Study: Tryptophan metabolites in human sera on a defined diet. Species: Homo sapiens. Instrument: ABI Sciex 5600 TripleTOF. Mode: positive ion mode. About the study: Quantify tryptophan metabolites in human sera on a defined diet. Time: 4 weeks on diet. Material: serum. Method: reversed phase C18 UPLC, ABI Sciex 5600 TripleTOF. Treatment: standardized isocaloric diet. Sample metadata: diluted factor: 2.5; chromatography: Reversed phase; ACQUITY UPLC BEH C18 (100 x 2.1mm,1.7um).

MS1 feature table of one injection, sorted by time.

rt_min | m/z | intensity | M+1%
5.52 | 136.123 | 1.1e2 | -
5.52 | 146.946 | 1.1e2 | -
5.52 | 104.016 | 9.3e1 | -
5.52 | 127.087 | 9.2e1 | -
5.52 | 210.947 | 8.9e1 | -
5.52 | 124.050 | 8.4e1 | -
5.52 | 196.932 | 7.2e1 | -
5.52 | 134.084 | 4.7e1 | -
5.56 | 209.140 | 2.2e2 | -
5.56 | 303.177 | 1.0e2 | -
5.56 | 367.345 | 8.7e1 | -
5.60 | 303.173 | 1.0e2 | -
5.60 | 235.120 | 7.9e1 | -
5.60 | 202.130 | 6.6e1 | -
5.60 | 181.089 | 5.4e1 | -
5.64 | 261.160 | 1.6e2 | -
5.64 | 149.073 | 1.0e2 | -
5.64 | 172.008 | 8.7e1 | -
5.64 | 195.139 | 8.5e1 | -
5.64 | 336.167 | 5.6e1 | -
5.64 | 148.110 | 4.9e1 | -
5.64 | 191.126 | 4.7e1 | -
5.68 | 163.128 | 5.5e1 | -
5.75 | 141.082 | 6.4e1 | -
5.83 | 176.992 | 5.9e1 | -
5.83 | 372.146 | 4.9e1 | -
5.87 | 225.982 | 9.7e1 | -
5.87 | 172.114 | 9.6e1 | -
5.87 | 216.146 | 9.4e1 | -
5.91 | 333.228 | 6.9e2 | 32
5.91 | 151.089 | 5.7e2 | -
5.91 | 123.090 | 3.0e2 | -
5.91 | 181.103 | 2.3e2 | -
5.91 | 71.934 | 2.1e2 | -
5.91 | 313.178 | 1.4e2 | -
5.91 | 70.996 | 9.5e1 | -
5.91 | 109.075 | 7.8e1 | -
5.91 | 85.948 | 7.7e1 | -
5.91 | 113.044 | 6.8e1 | -
5.91 | 171.165 | 6.5e1 | -
5.91 | 138.001 | 6.0e1 | -
5.94 | 136.073 | 6.2e2 | -
5.94 | 335.163 | 6.0e2 | -
5.94 | 113.973 | 5.8e2 | -
5.94 | 118.095 | 5.6e2 | -
5.94 | 186.974 | 5.0e2 | -
5.94 | 149.037 | 4.6e2 | -
5.94 | 391.330 | 4.2e2 | -
5.94 | 167.124 | 3.9e2 | -
5.94 | 205.108 | 3.8e2 | -
5.94 | 165.108 | 3.5e2 | -
5.94 | 271.145 | 3.5e2 | -
5.94 | 157.981 | 3.4e2 | -
5.94 | 227.122 | 2.8e2 | -
5.94 | 327.114 | 2.6e2 | -
5.94 | 94.973 | 2.5e2 | -
5.94 | 128.980 | 2.4e2 | -
5.94 | 259.179 | 2.3e2 | -
5.94 | 182.982 | 2.1e2 | -
5.94 | 158.095 | 2.0e2 | -
5.94 | 161.027 | 1.9e2 | -
5.94 | 172.994 | 1.9e2 | -
5.94 | 221.177 | 1.8e2 | -
5.94 | 153.142 | 1.6e2 | -
5.94 | 383.339 | 1.6e2 | -
5.94 | 234.134 | 1.6e2 | -
5.94 | 148.946 | 1.5e2 | -
5.94 | 131.128 | 1.4e2 | -
5.94 | 270.306 | 1.3e2 | -
5.94 | 100.941 | 1.2e2 | -
5.94 | 130.018 | 1.2e2 | -
5.94 | 258.915 | 1.1e2 | -
5.94 | 115.096 | 1.1e2 | -
5.94 | 110.017 | 1.1e2 | -
5.94 | 151.937 | 1.0e2 | -
5.94 | 91.511 | 8.8e1 | -
5.94 | 177.109 | 8.1e1 | -
5.98 | 283.147 | 2.6e2 | -
5.98 | 149.073 | 1.5e2 | -
6.02 | 157.103 | 5.9e2 | -
6.02 | 208.965 | 3.6e2 | -
6.02 | 129.081 | 2.4e2 | -
6.02 | 383.344 | 2.2e2 | -
6.02 | 145.968 | 2.0e2 | -
6.02 | 167.934 | 1.6e2 | -
6.02 | 225.281 | 1.3e2 | -
6.02 | 133.040 | 9.6e1 | -
6.02 | 116.117 | 9.0e1 | -
6.06 | 137.108 | 7.1e2 | -
6.06 | 67.058 | 6.4e2 | -
6.06 | 119.096 | 5.7e2 | -
6.06 | 166.102 | 4.2e2 | -
6.06 | 91.061 | 3.0e2 | -
6.06 | 127.123 | 3.0e2 | -
6.06 | 95.093 | 3.0e2 | -
6.06 | 111.090 | 2.7e2 | -
6.06 | 141.104 | 2.4e2 | -
6.06 | 120.092 | 2.2e2 | -
6.06 | 81.075 | 2.0e2 | -
6.06 | 97.072 | 1.9e2 | -
